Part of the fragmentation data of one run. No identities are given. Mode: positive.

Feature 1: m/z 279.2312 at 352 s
Strong: [95.0872, 123.1192, 133.1070, 137.1325, 141.0952, 149.0195, 167.0365, 261.1783, 261.2151]
Very strong: [279.2282]

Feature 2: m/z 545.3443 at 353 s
Strong: [125.1002, 175.1105, 187.1473, 243.1382, 287.1517, 334.2339, 405.1908, 430.2701]
Very strong: [543.3198, 545.3491]

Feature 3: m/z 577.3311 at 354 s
Strong: [85.0633, 149.0979, 164.1183, 335.2245, 360.2299, 419.2855, 439.2290]
Very strong: [275.1210, 575.3433, 577.3347]

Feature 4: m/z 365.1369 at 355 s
Medium: [322.2022]
Strong: [111.0799, 241.0710, 245.1137, 262.2065, 283.1465, 347.2011, 349.2765, 363.1764]
Very strong: [365.1328]

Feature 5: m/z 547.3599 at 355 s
Strong: [173.1321, 233.1152, 269.1667, 288.0966, 308.1000, 338.1062, 459.2986, 529.3681, 545.3468]
Very strong: [547.3555]

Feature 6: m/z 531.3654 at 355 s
Strong: [167.0722, 193.1240, 249.0588, 249.1422, 415.2756, 487.3057, 499.3475, 515.3056]
Very strong: [529.3456, 531.3653]

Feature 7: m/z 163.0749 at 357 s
Medium: [105.9411, 113.9618]
Strong: [105.0288]
Very strong: [163.0732]

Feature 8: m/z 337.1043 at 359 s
Medium: [147.0754, 279.1751, 294.2043, 308.2227, 319.2274, 331.2081, 335.1437, 335.2753]
Strong: [335.2312]
Very strong: [337.1031]

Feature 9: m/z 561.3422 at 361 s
Medium: [149.1341, 153.0866, 189.0870]
Strong: [219.1100, 234.1715, 305.1356, 503.3205, 558.3543, 559.3183]
Very strong: [561.3470]

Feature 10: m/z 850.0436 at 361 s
Medium: [246.9222, 248.9164, 543.9627, 659.4047, 847.4888, 848.4805]
Strong: [675.9855, 809.0022]
Very strong: [807.9943, 850.0453]

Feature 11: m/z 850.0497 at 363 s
Medium: [227.9299, 451.9530, 563.9746, 577.3303, 675.9660, 694.4477, 847.4974]
Strong: [808.9958, 850.0476]
Very strong: [808.0060]

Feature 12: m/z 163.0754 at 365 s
Weak: [135.0434]
Medium: [106.0425]
Strong: [105.0340]
Very strong: [163.0767]

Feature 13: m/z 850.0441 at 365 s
Medium: [248.9333, 431.9402, 451.9530, 543.9529, 563.9640, 675.9708, 695.9811]
Strong: [808.9983]
Very strong: [808.0057, 850.0435]

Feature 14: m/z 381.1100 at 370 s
Medium: [181.1170, 379.1440, 379.1789]
Strong: [95.0856, 161.1266, 177.0913, 191.1521, 361.2909, 379.2289]
Very strong: [381.1148]

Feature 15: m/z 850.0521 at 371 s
Medium: [114.1018, 191.1424, 245.9318, 478.3859, 655.9847, 847.5101]
Strong: [675.9662, 809.0052]
Very strong: [808.0017, 850.0488]

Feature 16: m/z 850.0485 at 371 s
Medium: [256.1210, 365.1332, 705.5370, 808.9971, 809.0389, 810.0142, 847.4846]
Strong: [675.9801, 850.0408]
Very strong: [807.9955]

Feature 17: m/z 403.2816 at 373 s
Medium: [342.1975, 401.2552]
Strong: [105.0358, 109.1029, 163.0797, 164.0822, 171.1126, 223.1384, 245.1497]
Very strong: [403.2829]

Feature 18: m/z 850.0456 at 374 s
Medium: [228.9131, 236.9707, 245.9320, 339.9409, 359.9439, 451.9653, 675.9897, 676.9755, 808.9964]
Very strong: [808.0071]

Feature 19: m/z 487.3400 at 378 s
Strong: [111.0458, 162.1007, 217.1234, 223.2002, 305.1999, 373.2396, 470.3377, 485.2726]
Very strong: [469.3273, 485.3274]

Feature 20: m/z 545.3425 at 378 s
Strong: [107.0902, 163.0760, 247.1306, 311.2487, 337.2334, 347.2365, 387.2473, 403.2440]
Very strong: [543.3226, 545.3473]

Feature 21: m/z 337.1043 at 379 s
Weak: [333.1344]
Medium: [163.1401, 221.1113, 233.0296, 237.1174, 291.1846, 302.2590, 316.1335, 319.2709]
Very strong: [337.1055]

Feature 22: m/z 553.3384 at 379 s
Medium: [133.0808, 206.1221, 211.0959, 276.2012, 343.2502, 365.2321, 409.2244, 535.3397, 551.3932]
Very strong: [553.3344]

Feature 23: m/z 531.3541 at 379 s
Strong: [171.1015, 251.1261, 387.2339, 529.3455]
Very strong: [127.1076, 227.1245, 369.2300, 371.2424, 513.3374, 529.3737]

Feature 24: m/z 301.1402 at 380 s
Medium: [143.0897, 165.1667, 195.1738, 243.1805, 247.2388, 249.1532, 268.2578, 284.2770]
Strong: [265.2502]
Very strong: [301.1360]

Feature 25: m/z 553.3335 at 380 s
Medium: [189.1086, 239.1521, 267.1731, 315.1913, 321.1523, 409.2251, 535.3380, 551.3313, 551.3899]
Very strong: [553.3362]

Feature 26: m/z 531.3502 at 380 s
Strong: [171.1033, 189.1189, 370.2314]
Very strong: [201.1499, 245.1381, 343.2431, 371.2442, 387.2416, 513.3438, 529.3583]

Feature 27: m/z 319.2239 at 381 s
Weak: [109.1032, 254.2463, 315.2259]
Medium: [113.1299, 171.1160, 179.0710, 183.0516, 272.2019]
Strong: [317.2097]
Very strong: [319.2230]

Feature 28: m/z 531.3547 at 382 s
Strong: [97.0671, 155.0803, 179.0676, 207.1002, 285.2349, 387.2284, 514.3480]
Very strong: [513.3414, 529.3513, 531.3555]

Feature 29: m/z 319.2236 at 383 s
Medium: [95.0833, 107.0652, 138.0943, 159.0966, 297.0517, 299.0445, 317.1237, 317.2122]
Very strong: [319.2220]

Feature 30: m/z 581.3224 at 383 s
Medium: [159.1145, 167.1100, 249.1116, 280.1909, 393.2213, 437.2208, 579.3792, 579.4242]
Strong: [579.3376]
Very strong: [581.3300]

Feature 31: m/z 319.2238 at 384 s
Medium: [95.0827, 123.1182, 170.1047, 173.1397, 218.1896, 277.1967, 301.0990, 317.2042]
Very strong: [319.2201]

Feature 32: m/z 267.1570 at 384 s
Strong: [251.1974]
Very strong: [101.0601, 163.1430, 247.2382]

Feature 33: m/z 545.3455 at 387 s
Strong: [95.0493, 97.0996, 121.0580, 277.2010, 359.2484, 369.3109, 437.3120, 488.2981, 543.3275]
Very strong: [545.3400]

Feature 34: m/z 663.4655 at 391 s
Medium: [167.1133, 183.1067, 184.0751, 217.1140, 333.2424, 447.3125, 505.2823, 627.4608]
Strong: [661.4258]
Very strong: [663.4684]

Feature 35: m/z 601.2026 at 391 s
Medium: [233.0783, 246.0982, 322.2627, 365.2909, 395.2943, 509.8259, 599.3506, 599.4157]
Strong: [381.0934]
Very strong: [601.2020]

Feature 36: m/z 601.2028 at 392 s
Medium: [135.1188, 179.1426, 207.1366, 233.0793, 327.2074, 479.1645, 567.4026, 599.4091]
Strong: [381.0948]
Very strong: [601.2061]

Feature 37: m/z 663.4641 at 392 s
Medium: [141.0917, 185.1466, 215.1960, 321.1604, 455.3604, 646.3970, 657.4659, 661.3352, 661.4130]
Very strong: [663.4634]

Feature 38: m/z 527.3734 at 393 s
Very strong: [81.0709, 125.0943, 147.1135, 161.1312, 227.1307, 231.1388, 245.1389, 291.1909, 333.2052, 449.3418]

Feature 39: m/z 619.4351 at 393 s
Medium: [126.1009, 181.0817, 267.9335, 319.2448, 350.9518, 379.2460, 422.2403, 616.4588, 617.4046]
Very strong: [619.4373]

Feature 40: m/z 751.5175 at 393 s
Weak: [111.0780, 122.1079, 123.0780, 228.1305, 438.3550, 441.2583]
Medium: [227.1258, 430.2791]
Strong: [749.4455]
Very strong: [751.5176]

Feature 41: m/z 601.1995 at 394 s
Medium: [113.0968, 171.1147, 235.1347, 263.1652, 265.1625, 370.2409, 444.2151, 599.3537]
Strong: [233.0777]
Very strong: [601.2053]

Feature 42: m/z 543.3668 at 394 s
Very strong: [119.0922, 151.1101, 165.0970, 185.1408, 203.1757, 341.3210, 465.3307, 466.3343, 483.3612, 543.3608]

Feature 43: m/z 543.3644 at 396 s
Very strong: [95.0859, 100.0876, 173.1211, 189.1303, 202.1653, 229.1431, 248.1494, 325.2872, 523.3557, 543.3609]

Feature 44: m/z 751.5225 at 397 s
Medium: [283.0412, 284.1665, 409.2256, 437.2061, 489.3548, 712.0688, 748.4226, 749.4062, 749.4492]
Very strong: [751.5236]

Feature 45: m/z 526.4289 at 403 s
Strong: [104.0679, 108.0882, 121.0995, 153.1292, 205.1590, 333.2053]
Very strong: [123.0435, 255.1784, 509.3926, 526.4236]

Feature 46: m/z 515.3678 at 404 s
Medium: [95.0833, 97.0670, 177.1119, 199.0918, 245.1376, 385.2259]
Strong: [437.2981, 495.3575, 513.3520]
Very strong: [515.3712]

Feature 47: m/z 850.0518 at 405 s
Medium: [177.9804, 319.9246, 471.9620, 695.9915, 809.0196, 847.5134]
Strong: [237.9432, 675.9745, 850.0526]
Very strong: [808.0022]

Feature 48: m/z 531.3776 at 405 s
Medium: [175.1476, 189.1350, 299.1940, 341.2562, 453.3449]
Strong: [187.1542, 201.1586, 469.3300, 529.3439]
Very strong: [531.3844]

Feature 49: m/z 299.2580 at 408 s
Strong: [95.0828, 97.0992, 98.1033, 111.1060, 185.1481, 235.2401, 239.2329, 245.2263, 257.2525]
Very strong: [299.2536]

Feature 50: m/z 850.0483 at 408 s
Medium: [281.0987, 429.2943, 563.9664, 655.9628, 808.0756, 847.5063]
Strong: [675.9852, 809.0062, 850.0499]
Very strong: [807.9965]

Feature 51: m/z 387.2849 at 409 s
Medium: [127.1118, 171.1016, 191.1789, 349.3114, 369.2817, 370.2253, 371.1688, 385.2618, 385.2846]
Very strong: [387.2878]

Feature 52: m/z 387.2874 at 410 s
Medium: [104.0290, 109.0628, 109.0981, 147.0654, 184.0770, 199.1344, 265.2472, 303.1835, 310.2769]
Very strong: [387.2866]

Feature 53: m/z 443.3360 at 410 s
Medium: [109.0963, 119.0854, 171.1301, 187.1199, 189.1173, 270.1956, 299.2630, 425.3362, 441.3761]
Very strong: [443.3412]

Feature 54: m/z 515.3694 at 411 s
Strong: [161.0647, 183.1140, 187.1470, 193.1188, 203.1447, 243.0965, 481.3816, 495.3460]
Very strong: [513.3451, 515.3749]

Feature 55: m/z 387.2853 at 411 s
Weak: [185.0704, 189.1136, 211.1572, 385.2355]
Medium: [95.0856, 147.1176, 217.1977, 243.0908, 307.2530]
Very strong: [387.2858]

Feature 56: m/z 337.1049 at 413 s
Weak: [189.1279]
Medium: [111.1167, 123.1160, 197.1281, 229.1925, 335.3618]
Very strong: [337.1055]

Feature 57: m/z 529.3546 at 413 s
Strong: [161.0753, 171.1038, 174.0961, 243.1621, 271.2001, 305.2195, 327.2001, 511.3741]
Very strong: [221.1092, 527.3281]

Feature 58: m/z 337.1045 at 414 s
Medium: [153.0942, 167.1056, 217.0306, 281.1608, 295.7381, 297.2316, 300.2003, 318.2549]
Strong: [245.1951]
Very strong: [337.1082]

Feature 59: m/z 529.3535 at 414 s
Medium: [169.1038, 171.1103, 217.2024]
Strong: [185.1355, 195.1366, 283.1759, 429.2398, 476.2063, 527.3271]
Very strong: [529.3504]

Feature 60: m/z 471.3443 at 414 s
Strong: [111.1217, 153.0957, 215.1071, 221.1579, 237.1911, 321.1717, 435.3444, 469.2935, 469.3336]
Very strong: [453.3326]

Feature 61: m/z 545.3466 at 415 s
Strong: [199.1468, 201.1682, 230.1640, 279.1251, 375.1696, 410.2795, 465.3287, 467.3519, 487.2878]
Very strong: [545.3479]

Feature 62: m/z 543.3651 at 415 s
Very strong: [151.1109, 157.1040, 199.1479, 233.1862, 259.1776, 263.0490, 375.1725, 483.3445, 487.2920, 543.3598]

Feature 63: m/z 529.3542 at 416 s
Medium: [97.0566, 107.0879, 123.0424, 193.0818, 387.2574, 527.3599]
Strong: [189.1618, 263.0479, 487.3040]
Very strong: [529.3555]

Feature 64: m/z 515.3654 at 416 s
Strong: [95.0510, 95.0872, 99.0467, 109.1021, 147.0649, 207.0710, 279.1526, 398.2796]
Very strong: [513.3544, 515.3674]

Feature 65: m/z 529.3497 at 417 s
Strong: [183.1060, 227.1367, 299.2461, 313.2110, 319.1115, 375.1801, 451.3099, 509.3272]
Very strong: [191.1799, 487.2972]

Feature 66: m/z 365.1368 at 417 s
Medium: [249.1858, 304.2172, 347.3112, 363.2100, 363.2387]
Strong: [175.1197, 179.1393, 223.1707]
Very strong: [365.1324]

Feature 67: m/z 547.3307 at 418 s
Strong: [376.1746, 431.2392, 432.2328, 509.2753, 545.3415]
Very strong: [263.0448, 319.1089, 375.1712, 487.2955, 488.2994]

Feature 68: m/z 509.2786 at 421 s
Strong: [123.0598, 153.1291, 189.1669, 223.1277, 261.2237, 300.2696, 357.2021, 507.3322]
Very strong: [507.3743, 509.2858]

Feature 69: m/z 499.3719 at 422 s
Medium: [171.0688, 183.1032, 189.0115, 215.1789, 264.1631, 291.1866, 383.2589]
Strong: [105.0669, 497.3506]
Very strong: [499.3748]

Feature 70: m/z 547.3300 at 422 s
Strong: [291.1998, 487.2974]
Very strong: [263.0529, 319.1094, 375.1727, 431.2422, 488.3012, 545.3331, 545.3840, 547.3275]

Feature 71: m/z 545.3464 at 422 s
Strong: [124.1203, 170.1078, 187.1494, 245.1332, 319.1173, 488.3039, 543.3647]
Very strong: [375.1700, 487.2979, 545.3469]

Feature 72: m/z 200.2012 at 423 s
Medium: [123.0770]
Very strong: [200.1987]

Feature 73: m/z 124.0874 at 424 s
Medium: [124.0397]
Strong: [123.9639]
Very strong: [124.0870]

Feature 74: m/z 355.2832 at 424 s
Medium: [107.0834, 129.0651, 313.2887, 331.2946, 353.2610]
Strong: [123.1176, 125.0948, 155.1028, 299.2545]
Very strong: [355.2796]

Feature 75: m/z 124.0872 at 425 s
Strong: [123.0787, 123.9625]
Very strong: [124.0864]

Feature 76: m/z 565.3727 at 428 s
Strong: [95.0473, 149.0681, 173.0909, 205.1557, 237.0585, 280.1288, 329.2189, 505.3456, 563.4242]
Very strong: [565.3721]

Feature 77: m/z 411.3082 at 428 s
Medium: [145.0979, 171.1161, 173.1329, 221.2230, 227.1790, 233.1183, 250.1726, 277.2212, 375.2544]
Very strong: [411.3101]

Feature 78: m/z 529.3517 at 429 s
Strong: [99.0455, 113.1026, 117.0923, 157.0870, 265.1459, 330.2058, 492.3694, 512.4103]
Very strong: [527.3492, 529.3566]

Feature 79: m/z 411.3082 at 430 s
Medium: [119.0881, 193.1151, 203.1724, 247.1451, 325.2832, 373.2420, 375.2802, 393.2992]
Strong: [175.1470]
Very strong: [411.3068]

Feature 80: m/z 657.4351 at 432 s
Very strong: [143.1049, 225.1191, 227.1342, 278.2300, 283.2042, 406.2755, 451.3192, 467.3496, 573.5022, 655.4484]

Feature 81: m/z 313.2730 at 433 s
Medium: [151.0737, 201.1851, 242.2157, 271.2638, 275.1894]
Very strong: [313.2762]

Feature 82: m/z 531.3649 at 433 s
Strong: [187.1465, 191.1845, 233.1140, 239.1847, 261.1942, 291.1958, 405.3345, 431.3112, 496.3042]
Very strong: [529.3579]

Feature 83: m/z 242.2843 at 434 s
Medium: [241.0622, 242.2481]
Very strong: [242.2848]

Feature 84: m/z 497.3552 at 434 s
Strong: [85.0757, 125.1349, 145.1045, 159.1182, 181.0522, 183.0987, 191.1768, 207.0972]
Very strong: [283.1784, 495.3297]

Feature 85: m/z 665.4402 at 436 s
Strong: [143.1084, 181.1295, 227.1314, 421.3401]
Very strong: [153.0927, 292.2184, 322.1810, 441.2698, 663.4119, 663.4501]

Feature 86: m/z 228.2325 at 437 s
Medium: [95.0847]
Very strong: [228.2332]

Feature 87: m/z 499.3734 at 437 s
Medium: [93.0691, 123.1151, 137.0939, 171.0718, 223.0917, 313.2654, 338.2429, 463.3027]
Strong: [497.3668]
Very strong: [499.3708]

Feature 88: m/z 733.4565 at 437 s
Strong: [125.1029, 155.0696, 318.1371, 547.3244, 697.5012, 729.4280]
Very strong: [235.1347, 437.2098, 545.3409, 731.4581]

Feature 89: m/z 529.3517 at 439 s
Medium: [127.1143, 220.1382, 227.1833, 235.1284, 287.1945, 431.3073, 527.3270]
Strong: [217.1908, 319.2180]
Very strong: [529.3480]

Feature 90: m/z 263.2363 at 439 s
Strong: [245.2255]
Very strong: [95.0864, 105.0658, 119.0842, 138.1395, 141.1311, 161.1283, 165.1633, 166.0829, 247.2457]

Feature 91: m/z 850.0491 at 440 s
Medium: [230.9255, 235.1695, 319.9380, 451.9482, 563.9716, 675.9741, 808.9999, 847.4931]
Strong: [850.0364]
Very strong: [808.0015]

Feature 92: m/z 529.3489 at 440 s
Medium: [233.1099, 273.1818, 283.2572, 314.2670, 469.3695, 527.4188]
Strong: [211.1312, 319.2238, 527.3370]
Very strong: [529.3501]

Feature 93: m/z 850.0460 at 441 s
Medium: [245.9441, 332.9992, 451.9450, 805.5231, 846.5299, 847.5370, 847.5732]
Strong: [809.0051, 850.0559]
Very strong: [808.0047]

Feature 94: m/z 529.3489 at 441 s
Medium: [95.0815, 159.1273, 189.1662, 239.1723, 299.1969, 469.3694]
Strong: [251.1601, 319.2209, 527.3436]
Very strong: [529.3528]

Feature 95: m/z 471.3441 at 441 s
Medium: [145.1039, 167.1013, 179.1026, 227.1749, 241.1988, 383.3390, 469.3049, 469.3365]
Strong: [313.2745]
Very strong: [471.3404]

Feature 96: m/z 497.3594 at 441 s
Strong: [98.9833, 101.0584, 125.1011, 137.1362, 163.1482, 179.0965, 247.1703, 338.1631]
Very strong: [495.3423, 497.3541]

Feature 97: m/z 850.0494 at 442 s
Medium: [184.0777, 451.9501, 543.9602, 563.9721, 675.9860, 847.5692]
Strong: [809.0104, 848.5474]
Very strong: [808.0015, 850.0526]

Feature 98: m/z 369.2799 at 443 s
Medium: [111.0396, 113.0999, 189.1612, 293.2152, 297.1681, 328.2236]
Strong: [95.0493, 249.2224, 327.2241]
Very strong: [369.2814]

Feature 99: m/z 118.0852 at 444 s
Medium: [118.1211]
Very strong: [118.0855]

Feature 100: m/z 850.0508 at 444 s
Medium: [168.1507, 276.2081, 451.9576, 563.9587, 676.0087, 847.5242]
Strong: [675.9756, 809.0165, 847.5581]
Very strong: [808.0023]

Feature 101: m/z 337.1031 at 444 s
Strong: [234.9063]
Very strong: [111.0427, 167.1111, 208.1199, 253.1028, 277.2139, 279.2048, 299.2014, 335.1809, 335.2211]

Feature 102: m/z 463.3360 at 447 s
Medium: [133.0972, 173.1393, 179.1440, 246.1537, 403.3035, 443.3600, 461.3166, 463.3395]
Strong: [172.1375]
Very strong: [171.1373]

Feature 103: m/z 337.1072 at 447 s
Medium: [110.0613, 208.1197, 331.2223, 335.1963]
Strong: [335.1488]
Very strong: [337.1038]

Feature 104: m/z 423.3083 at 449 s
Medium: [143.0707, 195.1327, 265.1435, 298.2323, 325.2457, 377.2404, 390.3041, 395.3364, 421.1801]
Very strong: [423.3089]

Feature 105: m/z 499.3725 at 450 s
Strong: [109.1015, 142.1225, 179.1138, 189.1168, 211.1365, 227.1232, 482.3775, 497.3189, 497.3621]
Very strong: [499.3719]

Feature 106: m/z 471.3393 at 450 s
Medium: [119.0834, 175.1515, 219.1739, 293.2101, 413.3474]
Strong: [215.1317, 451.3493, 454.3557, 469.3562]
Very strong: [471.3436]

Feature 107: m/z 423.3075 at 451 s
Very strong: [93.0752, 97.0669, 127.0777, 195.1150, 203.1382, 275.1902, 297.1294, 299.2620, 319.2050, 421.3293]

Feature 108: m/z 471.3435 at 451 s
Medium: [337.2459, 409.3140]
Strong: [97.0653, 97.1053, 133.1103, 175.1345, 309.2218, 455.3522, 469.3257]
Very strong: [471.3370]

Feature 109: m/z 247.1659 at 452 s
Medium: [93.0673, 124.0047, 191.0613, 206.1470]
Very strong: [124.0858, 247.1696]

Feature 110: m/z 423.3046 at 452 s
Strong: [110.0333, 111.0795, 175.1423, 207.0959, 224.1183, 310.2478, 387.1605, 421.2871, 421.3282]
Very strong: [423.3029]

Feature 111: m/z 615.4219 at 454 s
Strong: [165.1616, 319.1781, 409.2208, 454.3366, 595.4299, 613.3774]
Very strong: [317.1722, 318.1720, 613.4201, 615.4234]

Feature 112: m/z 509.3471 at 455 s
Medium: [125.0913, 133.0984, 197.0793, 272.2558, 347.2542, 491.3477, 506.3597, 507.3433, 507.3796]
Very strong: [509.3465]

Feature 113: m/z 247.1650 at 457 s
Medium: [124.1233, 125.0911, 166.1106]
Very strong: [124.0864]

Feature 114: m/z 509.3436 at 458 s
Medium: [109.0990, 147.1132, 163.0790, 211.1365, 212.1294, 257.1484, 337.1646, 507.3264, 507.3775]
Very strong: [509.3452]

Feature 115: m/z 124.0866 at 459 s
Medium: [123.0549, 123.0898, 124.0408]
Strong: [123.9631]
Very strong: [124.0880]

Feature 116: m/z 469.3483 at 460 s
Very strong: [95.0832, 125.1320, 168.1133, 175.1486, 205.1187, 305.2404, 350.2833, 409.3636, 413.3963, 467.3573]

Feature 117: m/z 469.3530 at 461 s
Medium: [145.0940, 157.0827, 187.0962, 219.2222, 225.1796, 239.1417, 255.2138, 297.2556, 467.3355]
Very strong: [469.3501]

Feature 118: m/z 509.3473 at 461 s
Medium: [95.0857, 119.0876, 133.1114, 211.1289, 225.1125, 449.3369, 451.3599, 506.3597, 507.3736]
Very strong: [509.3427]

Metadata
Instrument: maXis
Run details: run type: blank
Dataset: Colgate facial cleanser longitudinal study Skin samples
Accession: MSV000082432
